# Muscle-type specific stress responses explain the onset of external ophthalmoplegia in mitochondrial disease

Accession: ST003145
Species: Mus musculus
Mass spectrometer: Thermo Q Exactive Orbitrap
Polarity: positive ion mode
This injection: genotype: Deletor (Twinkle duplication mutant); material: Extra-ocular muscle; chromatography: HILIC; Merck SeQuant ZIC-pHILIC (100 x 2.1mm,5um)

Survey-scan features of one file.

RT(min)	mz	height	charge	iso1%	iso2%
0.21	118.086	3.8e6	-	-	-
0.22	83.060	3.4e6	-	-	-
0.26	74.097	5.7e6	-	-	-
0.44	83.060	3.5e6	-	-	-
0.52	118.086	3.3e6	-	-	-
0.56	74.096	5.3e6	-	-	-
0.56	83.060	3.1e6	-	-	-
0.72	83.060	3.5e6	-	-	-
0.88	118.086	3.9e6	-	-	-
0.92	83.060	3.2e6	-	-	-
0.94	74.096	4.5e6	-	-	-
1.04	118.086	4.4e6	-	-	-
1.10	83.060	4.0e6	-	-	-
1.30	118.086	5.1e6	-	-	-
1.64	83.060	3.6e6	-	-	-
1.66	118.086	7.0e6	-	-	-
1.68	74.096	4.8e6	-	-	-
1.74	74.096	4.2e6	-	-	-
1.78	74.096	4.6e6	-	-	-
1.80	83.060	3.2e6	-	-	-
1.92	118.086	8.4e6	1	5	-
2.07	680.480	5.5e6	1	48	13
2.09	714.468	2.1e8	1	44	11
2.09	79.384	1.0e7	-	-	-
2.09	536.165	5.1e6	1	47	28
2.09	79.496	4.2e6	-	-	-
2.09	79.383	3.6e6	-	-	-
2.15	299.258	3.0e7	1	19	2
2.15	316.285	1.6e7	1	20	2
2.19	502.316	7.1e6	1	32	8
2.19	271.227	6.9e6	1	18	-
2.19	281.247	4.5e6	1	22	-
2.21	330.264	7.6e6	1	18	-
2.21	313.237	6.6e6	1	17	-
2.21	416.228	4.5e6	1	24	-
2.21	288.253	4.4e6	-	-	-
2.21	677.683	2.9e6	1	19	-
2.21	599.390	2.2e6	1	36	-
2.23	454.291	1.0e7	1	23	6
2.23	297.242	7.1e6	1	20	-
2.23	295.227	6.9e6	1	18	-
2.23	331.284	4.6e6	-	-	-
2.23	313.274	4.2e6	1	21	-
2.23	430.243	2.7e6	1	22	-
2.25	390.312	1.8e7	1	24	33
2.25	279.232	2.8e6	1	18	-
2.25	355.284	2.7e6	1	19	-
2.25	285.206	2.7e6	1	18	-
2.25	302.233	2.6e6	-	-	-
2.25	323.222	2.3e6	-	-	-
2.27	338.342	9.1e7	1	24	3
2.27	352.321	4.7e6	1	29	-
2.27	311.258	3.5e6	1	21	-
2.27	372.347	3.4e6	-	-	-
2.27	373.295	2.9e6	1	23	-
2.27	344.279	2.4e6	1	20	-
2.27	390.323	2.3e6	1	29	-
2.27	267.195	2.2e6	1	17	-
2.27	354.337	2.2e6	1	29	-
2.29	675.676	2.2e7	1	50	-
2.29	355.368	6.6e6	1	23	-
2.29	348.311	6.5e6	1	20	-
2.29	310.310	4.9e6	-	-	-
2.29	330.300	2.8e6	-	-	-
2.29	329.269	2.3e6	-	-	-
2.33	336.326	8.4e6	1	25	-
2.33	314.269	2.5e6	1	22	-
2.33	647.645	2.4e6	1	47	16
2.35	290.196	4.2e6	-	-	-
2.35	393.251	2.9e6	1	25	-
2.35	269.211	2.5e6	-	-	-
2.36	258.243	3.4e6	1	17	-
2.38	270.083	3.1e6	-	-	-
2.38	485.359	2.9e6	1	35	-
2.38	296.207	2.7e6	-	-	-
2.38	310.223	2.5e6	-	-	-
2.38	322.238	2.2e6	1	20	23
2.42	213.149	3.9e6	-	-	-
2.44	316.212	4.1e7	1	18	-
2.44	309.227	4.3e6	1	17	-
2.44	326.254	4.0e6	-	-	-
2.44	227.164	3.9e6	1	16	-
2.44	250.180	2.3e6	-	-	-
2.44	230.175	2.3e6	1	17	-
2.44	480.309	2.2e6	1	28	-
2.46	228.196	1.0e7	1	16	-
2.46	243.183	1.0e7	2	29	-
2.46	268.191	5.6e6	-	-	-
2.46	199.133	4.0e6	1	10	-
2.46	216.160	2.8e6	-	-	-
2.46	221.138	2.5e6	-	-	-
2.46	241.180	2.4e6	-	-	-
2.46	235.154	2.4e6	-	-	-
2.46	243.159	2.3e6	-	-	-
2.46	181.122	2.3e6	-	-	-
2.48	229.144	3.0e6	1	12	25
2.50	202.144	4.1e6	-	-	-
2.50	246.170	2.7e6	-	-	-
2.50	211.133	2.2e6	-	-	-
2.52	251.185	2.2e7	1	13	-
2.52	244.191	1.1e7	1	17	-
2.54	226.180	5.3e6	1	14	-
2.54	346.222	2.6e6	1	20	-
2.54	202.180	2.2e6	-	-	-
2.56	484.231	4.7e6	1	24	-
2.56	216.123	2.6e6	-	-	-
2.56	188.165	2.5e6	-	-	-
2.58	262.074	9.0e6	1	11	5
2.58	476.307	2.2e6	1	21	-
2.60	290.269	3.3e7	1	17	2
2.60	215.128	3.3e6	1	16	-
2.60	171.102	2.3e6	-	-	-
2.62	432.280	3.0e6	-	-	-
2.62	270.218	2.7e6	-	-	-
2.62	232.154	2.4e6	-	-	-
2.62	274.201	2.4e6	-	-	-
2.64	197.117	2.2e6	-	-	-
2.67	388.254	3.9e6	1	17	-
2.69	193.144	2.1e7	1	9	-
2.69	420.259	1.1e7	1	22	3
2.69	210.170	6.5e6	1	9	16
2.69	344.228	5.9e6	1	15	-
2.71	174.149	1.3e8	1	9	-
2.71	172.133	5.4e6	1	12	16
2.71	220.110	5.0e6	-	-	-
2.71	166.123	2.2e6	-	-	-
2.73	262.238	2.5e7	1	15	-
2.75	302.196	6.4e7	1	16	2
2.75	165.112	3.1e6	-	-	-
2.77	201.112	6.4e6	1	13	-
2.77	135.102	3.4e6	-	-	-
2.79	274.274	3.7e7	1	18	2
2.79	298.114	2.5e7	1	11	9
2.79	156.138	2.1e7	1	10	-
2.79	300.202	1.7e7	1	11	-
2.79	315.141	8.0e6	1	10	8
2.79	283.175	5.6e6	1	13	-
2.79	218.139	4.9e6	1	11	12
2.79	260.222	2.4e6	-	-	-
2.79	158.118	2.4e6	-	-	-
2.81	167.107	2.9e6	-	-	-
2.81	111.117	2.4e6	-	-	-
2.83	216.196	1.9e7	1	13	-
2.83	215.978	3.3e6	1	8	-
2.85	234.206	5.3e7	1	13	1
2.85	239.149	5.1e7	1	13	1
2.85	256.175	4.7e7	1	11	1
2.85	246.243	2.3e7	1	13	-
2.85	256.131	8.6e6	1	13	-
2.85	209.138	3.6e6	1	12	14
2.85	139.087	2.4e6	-	-	-
2.85	163.133	2.3e6	-	-	-
2.87	183.102	1.4e7	1	12	-
2.87	165.091	4.6e6	1	10	-
2.87	185.117	2.6e6	-	-	-
2.89	192.160	6.3e8	1	10	1
2.89	195.123	1.6e8	1	8	1
2.89	142.123	3.7e7	1	10	-
2.89	232.191	8.7e6	1	13	-
2.89	169.086	7.4e6	1	10	-
2.89	270.155	3.6e6	-	-	-
2.89	402.212	3.5e6	1	17	-
2.89	226.129	3.3e6	-	-	-
2.89	208.064	3.2e6	-	-	-
2.89	314.181	3.0e6	-	-	-
2.89	141.091	2.7e6	-	-	-
2.89	191.092	2.7e6	-	-	-
2.89	151.075	2.7e6	-	-	-
2.89	88.076	2.6e6	-	-	-
2.89	176.128	2.6e6	-	-	-
2.91	266.152	2.7e7	1	12	-
2.91	212.149	2.6e7	1	9	4
2.91	204.123	9.7e6	1	11	-
2.91	190.107	9.4e6	1	7	5
2.91	187.097	8.9e6	1	9	-
2.91	188.128	7.0e6	1	12	-
2.91	233.150	6.9e6	1	9	-
2.91	170.118	6.6e6	1	8	-
2.91	310.178	5.0e6	1	12	-
2.91	114.091	4.9e6	-	-	-
2.91	83.060	4.7e6	-	-	-
2.91	155.070	3.0e6	-	-	-
2.91	173.081	2.9e6	-	-	-
2.91	133.086	2.7e6	-	-	-
2.91	160.133	2.4e6	-	-	-
2.93	176.038	4.2e6	-	-	-
2.98	151.097	1.3e7	1	8	-
2.98	168.123	7.9e6	1	7	-
3.08	83.060	6.7e6	1	6	-
3.10	118.086	2.6e7	-	-	-
3.10	181.026	1.9e7	1	5	-
3.10	198.053	1.7e7	1	6	-
3.10	74.096	1.0e7	1	4	-
3.10	184.170	8.2e6	1	13	-
3.10	104.071	6.6e6	1	4	-
3.10	128.107	5.8e6	-	-	-
3.10	69.070	4.0e6	1	5	-
3.10	171.113	4.0e6	1	10	-
3.10	82.053	2.7e6	-	-	-
3.10	114.066	2.6e6	-	-	-
